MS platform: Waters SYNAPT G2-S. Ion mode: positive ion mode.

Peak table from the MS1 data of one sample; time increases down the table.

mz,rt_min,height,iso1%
803.232,1.59,3.4e2,-
473.128,1.59,2.3e2,-
708.126,1.60,3.1e2,-
430.082,1.60,2.9e2,-
217.102,1.62,4.2e2,-
332.938,1.62,2.9e2,-
395.440,1.62,2.7e2,-
663.450,1.62,2.5e2,-
547.354,1.62,2.2e2,-
363.371,1.65,4.3e2,-
360.331,1.65,2.4e2,-
183.191,1.67,3.1e2,-
570.445,1.67,2.7e2,-
504.100,1.67,2.6e2,-
637.458,1.67,2.3e2,-
221.082,1.68,3.5e2,-
386.119,1.68,3.1e2,-
170.127,1.68,3.1e2,-
512.407,1.68,2.5e2,-
402.092,1.70,5.3e2,-
356.065,1.70,4.4e2,-
689.194,1.70,4.1e2,31
350.106,1.70,3.5e2,-
556.434,1.70,2.5e2,-
429.079,1.72,3.5e2,-
209.170,1.72,3.2e2,-
277.102,1.72,2.9e2,-
803.240,1.72,2.5e2,-
838.222,1.72,2.4e2,-
361.081,1.72,2.4e2,-
204.980,1.72,2.3e2,-
332.981,1.73,3.6e2,-
302.101,1.73,2.9e2,-
344.980,1.73,2.3e2,-
424.198,1.73,2.2e2,-
253.224,1.75,3.6e2,-
282.048,1.75,3.3e2,-
230.137,1.75,3.2e2,-
288.082,1.75,2.9e2,-
430.434,1.77,3.0e2,-
